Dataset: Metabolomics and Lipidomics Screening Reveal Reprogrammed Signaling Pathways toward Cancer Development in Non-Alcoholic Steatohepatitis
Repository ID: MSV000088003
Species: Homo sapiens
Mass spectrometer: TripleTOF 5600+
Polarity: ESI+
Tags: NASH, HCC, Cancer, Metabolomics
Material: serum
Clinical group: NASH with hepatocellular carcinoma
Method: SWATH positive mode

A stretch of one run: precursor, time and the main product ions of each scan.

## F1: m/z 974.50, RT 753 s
MAJOR (over 25%): 969.2045 970.4908 970.6804 971.3809 971.8277 971.9681 972.1136 | MODERATE (5 to 25%): 939.5690 953.0272 957.5243 961.5254 966.1445 967.1569 967.7184 968.2318 968.9582 969.3032 969.5311 969.6176 969.7785 969.8957 970.0359 970.2296 970.9385 971.5282 972.3286 972.8022 972.9213

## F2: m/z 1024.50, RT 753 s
MAJOR (over 25%): 1003.7859 1005.2877 1006.5825 1006.7515 1006.9427 1008.2386 1009.8359 | MODERATE (5 to 25%): 1003.4055 1003.8864 1003.9684 1004.5527 1004.9878 1005.4692 1005.5754 1005.8658 1006.0358 1006.1838 1006.4816 1007.1486 1007.3784 1008.0813 1008.4093 1008.5231 1009.2465 1009.5085 1010.3147 1011.0104 1012.4672

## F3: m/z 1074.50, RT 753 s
MAJOR (over 25%): 1061.5907 1061.9169 1062.2671 1062.5886

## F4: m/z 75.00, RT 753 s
MAJOR (over 25%): 59.0498 | MODERATE (5 to 25%): 53.0029 53.0384 60.0489 61.0269 69.0424 | MINOR (up to 5%): 51.0225 54.0025 55.0537 56.0494 61.0416 65.0357 70.0656 72.0452 72.0788 73.0617

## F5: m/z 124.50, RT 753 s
MAJOR (over 25%): 58.0638 59.0483 65.0371 73.0634 109.0105 118.0846 121.0268 | MODERATE (5 to 25%): 55.0533 59.0722 60.0470 70.0654 72.0822 77.0376 79.0530 81.0697 85.0730 91.0538 92.0483 93.0316 100.0761 102.0955 108.0790 111.0914 112.8957 114.0906 120.0761 121.0906 122.0980

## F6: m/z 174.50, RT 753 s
MAJOR (over 25%): 59.0468 69.0686 73.0640 79.0490 84.9575 91.0522 93.0621 95.0819 117.0658 128.0638 133.0653 135.0423 135.1125 149.0233 150.0285 152.1423 155.0895 156.0838 157.0854 158.1535 159.0706 160.1031 162.0526 162.1099 163.0384 163.0717 169.0858 171.1464

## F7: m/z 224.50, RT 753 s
MAJOR (over 25%): 149.0227 181.0849 205.1592 | MODERATE (5 to 25%): 55.0540 57.0684 59.0477 67.0540 81.0686 93.0685 95.0834 129.0675 133.1037 139.0395 153.0554 159.0646 161.1321 165.0580 177.1271 182.0909 197.1577 203.1460 206.1659 208.1687 209.1489 214.1820 217.1082 219.1755 220.1879

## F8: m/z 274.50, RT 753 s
MAJOR (over 25%): 149.0234 | MODERATE (5 to 25%): 150.0274 205.0873 219.1762 | MINOR (up to 5%): 57.0686 95.0861 109.0981 121.0291 131.0847 133.1043 181.0852 185.1251 203.1461 210.1033 220.1782 221.1606 229.1323 233.1557 239.1736 240.0880 250.1664 255.1156 257.1590 270.2828

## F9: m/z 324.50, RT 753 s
MAJOR (over 25%): 112.8948 187.1472 189.1600 197.1006 207.1766 293.2112 297.1346 299.1323 307.1524 313.2697 314.1574 314.2362 315.1380 315.2447 316.2471 320.2979 | MODERATE (5 to 25%): 147.1133 229.1438 253.1068 269.1354 275.1046 291.1244 291.1984 295.2252 296.1467 311.1055 313.1608 317.1550

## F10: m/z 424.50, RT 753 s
MAJOR (over 25%): 337.2557 412.2868 413.2927 414.2943 | MODERATE (5 to 25%): 59.0491 117.0940 133.1024 175.1343 185.1184 207.0361 209.1310 227.1399 239.1473 319.2441 321.2709 338.2520 375.1806 399.2703 401.1393 402.1821 405.2461 409.2023 411.1760 412.1160 413.2317 414.1998 415.1938 415.2615

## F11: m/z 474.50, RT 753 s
MAJOR (over 25%): 337.2525 412.2843 413.2872 430.2956 448.3051 463.2631 466.3180 | MODERATE (5 to 25%): 147.0663 158.0816 209.1328 221.0849 227.1426 319.2409 338.2568 341.0165 342.0198 414.2882 429.0845 431.3023 432.3046 445.1171 446.1224 447.1210 449.3087 463.1562 464.2752 467.3188 472.3085

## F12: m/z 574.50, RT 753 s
MAJOR (over 25%): 133.0860 209.1145 517.2316 526.2396 534.3583 539.3253 541.2610 551.1909 551.3154 552.2705 553.2389 555.2458 557.2448 557.3556 559.2766 560.2960 561.2759 561.3527 563.2753 565.3187 567.3137 568.2579 569.2246 569.2963 571.3032 572.2825

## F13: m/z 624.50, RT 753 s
MAJOR (over 25%): 355.0683 381.3167 399.3256 417.3363 593.3694 608.1335 610.1801 611.1940 612.1829 613.3813 618.3810 619.3583 622.3034 | MODERATE (5 to 25%): 221.0842 356.0708 357.0714 382.3183 400.3279 401.3060 435.3417 453.3569 542.2278 557.3411 575.3579 601.2713 613.1833 619.2480 621.3778

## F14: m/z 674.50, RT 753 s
MAJOR (over 25%): 299.1399 667.3463 668.3459 669.3491 | MODERATE (5 to 25%): 333.1265 341.0223 429.0846 429.1745 491.3137 511.1996 529.2226 630.2328 651.2999 651.3743 652.3700 657.3636 659.3337 660.3586 661.3138 664.1884 664.3132 664.3691 665.2416 666.3372 667.2709 669.1954 670.3688 672.2646

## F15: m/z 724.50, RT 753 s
MAJOR (over 25%): 120.0814 159.0932 703.2122 703.3285 705.2739 705.3183 707.3051 708.3447 719.2404 719.3563 720.2396 721.2239 | MODERATE (5 to 25%): 86.0969 129.1030 497.2743 689.3663 690.3217 704.3766 706.3062 706.4100 710.1765 711.3630 715.4008 718.2869 721.3253

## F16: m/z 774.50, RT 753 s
MAJOR (over 25%): 70.0643 84.0442 86.0959 120.0812 129.1028 130.0634 159.0927 217.0830 231.1118 627.3262 683.8702 699.3748 719.3824 743.3699 755.4212 757.3853 759.9223 761.0891 761.3922 762.0782 762.9004 763.1528 763.4113 764.3655 765.4010 767.3998 768.4226 772.9198

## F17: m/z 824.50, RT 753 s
MAJOR (over 25%): 70.0654 86.0970 120.0805 129.1038 130.0622 159.0929 217.0830 681.4385 683.8636 684.3716 719.3774 762.8886 763.3978 784.9416 802.0113 803.3051 804.3123 804.4247 804.8435 805.0923 805.4814 805.5975 807.0927 807.4410 810.1255 810.8203 813.4165 822.4281

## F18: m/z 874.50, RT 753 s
MAJOR (over 25%): 120.0809 129.1008 159.0925 762.8968 851.7941 851.9105 853.0906 854.1245 854.2899 854.4284 854.9433 855.1818 855.4390 855.5542 855.6690 859.4425 | MODERATE (5 to 25%): 86.0965 763.4005 852.7502 853.8149 856.7841 857.0298 857.7138 857.9121 863.9824 864.2332 864.4853 874.4903

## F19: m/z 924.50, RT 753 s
MAJOR (over 25%): 129.1024 159.0917 906.4728 906.7206 906.8693 907.5250 907.8832 908.0167 908.1412 908.2363 909.1631 909.3018 909.4110 909.4946 909.6202 910.1277 910.5361 910.6743 910.7943 912.0252 912.1113 913.0691 913.3279 913.5449 914.6388 | MODERATE (5 to 25%): 120.0810 863.9863 908.8948

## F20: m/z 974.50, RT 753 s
MAJOR (over 25%): 969.1424 969.3058 970.0925 970.6171 970.7769 971.2559 971.4386 971.6041 971.8583 972.0402 972.1412 972.2982 972.9015 | MODERATE (5 to 25%): 955.3983 965.7431 966.2913 967.7107 968.4968 968.6513 968.9958 969.5638 969.8264 970.3497 970.4847 970.9758 972.2144 972.4267 972.5388

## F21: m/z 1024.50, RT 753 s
MAJOR (over 25%): 1003.7586 1005.0104 1005.3003 1006.7285 1008.0729 1008.2315 | MODERATE (5 to 25%): 1003.5549 1003.9838 1004.7380 1005.1721 1005.4094 1005.4812 1005.9815 1006.0594 1006.4412 1007.3559 1007.6809 1007.8760 1008.3456 1008.8859 1009.6182 1009.7810 1010.2474 1010.4473 1010.8074 1010.9384 1011.0628 1012.5029

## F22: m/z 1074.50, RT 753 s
MAJOR (over 25%): 1059.0055 1061.6005 1061.9264 1062.2457 1062.5885

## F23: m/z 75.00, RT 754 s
MAJOR (over 25%): 59.0481 | MODERATE (5 to 25%): 51.0237 53.0033 60.0456 61.0321 69.0413 70.0608 | MINOR (up to 5%): 50.0122 53.0375 60.0802 65.0370 72.0775

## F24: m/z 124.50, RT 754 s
MAJOR (over 25%): 58.0650 59.0482 73.0623 118.0840 | MODERATE (5 to 25%): 55.0168 55.0546 59.0718 60.0420 65.0387 67.0540 72.0804 77.0380 79.0515 81.0664 83.0496 91.0515 93.0513 100.0742 102.0520 106.0644 107.0791 108.0768 109.0102 114.0890 119.0920 120.0764 121.0305 122.0944

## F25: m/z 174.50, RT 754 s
MAJOR (over 25%): 59.0495 73.0642 79.0557 81.0701 84.9587 87.0415 89.0589 91.0531 97.9683 105.0686 121.1001 131.0119 132.0739 133.0654 133.1021 135.0451 135.0821 136.1169 137.0632 143.0810 149.0234 150.0311 153.0647 158.0997 159.0644 163.0416 164.0662 170.1001

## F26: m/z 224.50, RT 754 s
MAJOR (over 25%): 149.0245 181.0872 205.1593 | MODERATE (5 to 25%): 69.0705 81.0707 95.0846 111.1176 119.0849 145.1028 159.0684 161.1334 163.0770 165.0573 173.0781 177.0562 177.1268 179.1462 180.1765 181.1418 182.0905 195.1328 197.1536 208.1695 214.1814 217.1078 219.0543 219.1743 220.1808

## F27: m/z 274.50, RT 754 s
MAJOR (over 25%): 149.0229 | MODERATE (5 to 25%): 121.0262 150.0260 181.0841 205.0870 219.1721 | MINOR (up to 5%): 57.0680 121.0982 133.0977 149.0923 161.0944 175.1104 182.0868 183.1163 201.0478 203.1423 209.1143 211.1021 220.1771 223.0922 227.1160 239.1577 241.1334 252.1424 255.1104 259.2020 270.2735 271.2093

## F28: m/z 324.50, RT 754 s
MAJOR (over 25%): 85.0261 95.0830 112.8943 133.0977 181.1189 189.1623 193.1003 197.9257 207.1674 225.1831 255.1556 257.1596 269.1235 293.1713 293.1971 297.1234 299.1352 299.2082 309.2003 313.1613 314.1495 314.2308 315.1350 316.2437 317.1150 320.2840 321.2990 | MODERATE (5 to 25%): 119.0844

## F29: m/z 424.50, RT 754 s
MAJOR (over 25%): 337.2520 412.2849 413.2878 414.2948 | MODERATE (5 to 25%): 117.0904 175.1335 185.1162 209.1319 213.1669 227.1393 295.0993 299.1325 319.2419 338.2555 394.2704 401.1127 402.1998 405.2569 409.1955 410.1584 411.1722 411.2155 412.1615 413.2236 415.2290 415.3090 416.2420 419.2365

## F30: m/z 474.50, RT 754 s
MAJOR (over 25%): 337.2545 412.2856 413.2862 430.2968 448.3056 463.2650 466.3178 | MODERATE (5 to 25%): 207.0336 209.1324 213.1642 227.1421 319.2452 338.2588 341.0182 342.0211 369.1220 414.2902 429.0885 430.0997 431.3031 432.2972 439.2876 445.1175 446.1258 462.1475 464.2701 467.3202 470.2814

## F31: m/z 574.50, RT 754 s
MAJOR (over 25%): 299.1507 381.3050 386.2452 408.3249 517.2512 534.3024 551.2327 553.2216 553.2626 555.2206 555.3218 557.2402 557.4604 558.2784 559.2590 559.3117 561.2635 563.2155 563.2861 564.2460 564.3515 565.3065 566.2944 567.2589 567.3558 569.2639 571.1610 571.2800

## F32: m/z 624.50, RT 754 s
MAJOR (over 25%): 355.0707 356.0654 381.3131 382.3208 399.3216 417.3345 557.3497 601.2625 608.1265 610.1785 611.1899 612.1804 618.3867 619.3619 620.3544 622.2877 | MODERATE (5 to 25%): 357.0658 400.3259 414.2901 453.3506 593.3579 606.3479 608.3538 611.3797 613.1866 613.3293 615.2488 615.4290

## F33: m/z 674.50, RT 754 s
MAJOR (over 25%): 667.3490 668.3462 | MODERATE (5 to 25%): 299.1417 429.0888 429.1658 491.3163 529.2073 542.2320 632.2753 650.3184 651.3223 651.3757 652.3147 653.2125 654.3443 657.2419 657.3545 658.2428 659.2979 662.4355 663.2822 663.3491 664.3200 664.3735 665.2387 665.3354 669.3405 670.3650

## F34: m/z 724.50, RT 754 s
MAJOR (over 25%): 86.0953 120.0798 129.1015 159.0906 499.1174 703.1977 705.3026 706.3309 710.3740 719.2216 720.2348 721.2115 | MODERATE (5 to 25%): 70.0644 130.0638 504.2784 642.3590 660.3581 683.8645 684.3665 700.3966 707.2938 708.1376 715.3398 717.3629 719.4001 719.8629 722.2231 722.7445

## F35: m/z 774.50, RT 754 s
MAJOR (over 25%): 70.0648 86.0971 120.0806 129.1028 130.0653 136.0776 159.0933 217.0839 240.1326 683.8771 684.8513 719.3848 724.4061 755.3900 758.2101 759.2238 762.0982 762.9018 763.4061 765.3969 766.4194 766.6849 771.4036

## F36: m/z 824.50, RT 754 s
MAJOR (over 25%): 70.0658 86.0967 120.0807 129.1025 130.0610 159.0929 627.3220 683.8649 684.3655 719.3885 719.8826 762.9042 763.3995 763.9042 783.4188 783.9326 802.4460 803.2516 803.9493 804.3478 804.4435 805.4201 805.5338 805.7260 806.4500 808.9630 810.3705 818.4330

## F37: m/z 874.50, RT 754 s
MAJOR (over 25%): 129.1029 159.0918 851.8555 852.9872 853.1658 854.3509 855.4642 859.4749 | MODERATE (5 to 25%): 86.0967 120.0809 762.9018 851.7231 851.9656 852.6318 853.7271 853.9199 854.9369 855.1569 855.7626 856.8030 856.9800 857.9877 860.3572 863.9964 864.2403 864.4865 864.7534 866.4990

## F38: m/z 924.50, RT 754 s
MAJOR (over 25%): 906.6947 908.0248 908.1268 909.2369 909.4190 910.7357 912.1097 | MODERATE (5 to 25%): 120.0811 129.1030 159.0934 863.9913 906.9655 907.4318 908.2175 908.3047 908.8321 908.9540 909.7117 909.9135 910.5569 910.9555 911.4036 911.8892 912.4592 913.0941 913.2584 913.4429 914.6146

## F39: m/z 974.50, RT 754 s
MAJOR (over 25%): 969.2304 970.6535 971.8352 972.0202 972.1704 | MODERATE (5 to 25%): 966.0155 967.8912 968.1836 968.6321 968.9257 969.0749 969.3734 969.6333 969.9993 970.0741 970.3701 970.9272 971.0682 971.1884 971.2906 971.4671 971.6288 972.3104 972.4821 972.5955 972.7430 972.9076 972.9999

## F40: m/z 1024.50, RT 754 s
MAJOR (over 25%): 1003.5574 1003.6815 1003.8123 1003.9197 1004.1599 1004.8602 1005.0566 1005.2124 1005.3602 1005.5403 1006.0543 1006.5715 1006.7833 1007.4813 1008.0500 1008.2319 1008.3660 1009.5847 1009.7642 1010.3246 1011.0043 | MODERATE (5 to 25%): 1004.4996 1004.6686 1006.3495 1006.8957 1008.8508 1011.1570 1012.4697

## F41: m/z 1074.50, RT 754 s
MAJOR (over 25%): 1042.4094 1051.0723 1051.4025 1061.9087 1062.2478 1070.4825

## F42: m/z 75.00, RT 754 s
MAJOR (over 25%): 53.0016 59.0472 | MODERATE (5 to 25%): 50.0149 53.0354 53.9910 60.0800 61.0299 70.0619 | MINOR (up to 5%): 51.0186 65.0367 68.0517

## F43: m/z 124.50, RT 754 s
MAJOR (over 25%): 58.0648 59.0484 65.0375 67.0537 73.0670 77.0378 91.0543 93.0581 108.0801 118.0867 121.0265 122.0946 | MODERATE (5 to 25%): 57.0660 69.0338 69.0694 72.0803 79.0534 84.9603 86.0997 92.0490 96.0780 103.0563 105.0730 107.0708 109.0087 111.0730 114.0935 121.0964

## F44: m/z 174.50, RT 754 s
MAJOR (over 25%): 59.0488 67.0542 73.0653 79.0530 80.0485 84.9602 91.0550 93.0628 107.0485 107.0783 112.8958 128.0614 133.0623 141.0707 149.0237 152.0640 159.0606 163.0397 163.1230 170.0994 171.1148 | MODERATE (5 to 25%): 55.0550 69.0692 77.0402 89.0590 114.8925 135.0450 162.1145

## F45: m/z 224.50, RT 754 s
MAJOR (over 25%): 181.0855 | MODERATE (5 to 25%): 95.0859 139.0383 149.0223 163.0756 182.0892 205.1586 | MINOR (up to 5%): 67.0537 69.0695 91.0544 93.0701 121.0276 129.0653 135.1135 145.1006 153.0536 159.0642 161.0987 161.1319 177.1263 179.1435 197.1553 206.1582 214.1785 219.1738 220.1809 221.1652 222.1144

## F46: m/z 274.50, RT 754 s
MAJOR (over 25%): 149.0220 | MODERATE (5 to 25%): 150.0247 181.0838 205.0841 219.1725 | MINOR (up to 5%): 57.0687 121.0280 131.0824 133.0967 137.1305 179.1388 191.0848 201.0406 203.1400 204.1454 220.1777 223.0966 251.1281 255.1118 257.1554 258.2173 263.0930 271.2688

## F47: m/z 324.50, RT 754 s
MAJOR (over 25%): 85.0291 112.8960 133.0954 137.0938 173.1263 207.1740 239.1575 241.0942 268.1394 269.1323 283.1765 291.1906 293.2071 297.1218 299.1399 305.1761 311.1306 313.1490 314.1475 314.2351 315.1306 316.1377 316.2490 320.2931 321.1249 321.2888 | MODERATE (5 to 25%): 281.1295 307.1293

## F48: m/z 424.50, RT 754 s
MAJOR (over 25%): 337.2542 412.2830 414.2980 | MODERATE (5 to 25%): 59.0501 117.0891 149.0240 162.0223 185.1272 207.0325 211.1515 221.0865 227.1414 239.1471 295.1018 295.2303 319.2401 338.2651 387.2594 405.2475 407.2780 409.1959 410.1724 411.1663 411.3654 413.2907 415.2412 417.1993 417.3297

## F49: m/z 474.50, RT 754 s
MAJOR (over 25%): 337.2544 412.2845 413.2862 430.2942 466.3106 | MODERATE (5 to 25%): 147.0645 207.0327 213.1620 227.1406 319.2343 338.2605 341.0166 369.1180 414.2870 429.0890 430.0863 431.3005 445.1172 446.1232 447.1157 448.3038 449.3028 463.2657 464.2693 465.2531 467.3153 468.3395 471.1987

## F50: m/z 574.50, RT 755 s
MAJOR (over 25%): 518.2468 526.2452 551.2770 552.2261 553.2509 554.2658 555.2654 556.1967 557.2507 557.3536 558.2419 558.2905 559.2687 559.3345 559.4667 561.2757 561.3276 562.2648 563.3857 564.3071 565.3134 566.3106 567.2156 568.2217 569.2559 570.2838 571.3222 572.2422

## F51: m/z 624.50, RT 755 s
MAJOR (over 25%): 355.0713 356.0697 381.3152 382.3218 399.3251 414.2917 417.3346 601.2700 608.1309 610.1834 611.1824 612.1881 615.2607 618.3750 619.3683 | MODERATE (5 to 25%): 221.0804 267.0012 281.0514 299.1378 383.3073 557.3375 575.3701 603.2455 606.3295 611.3771 613.1788 621.2658 622.2853
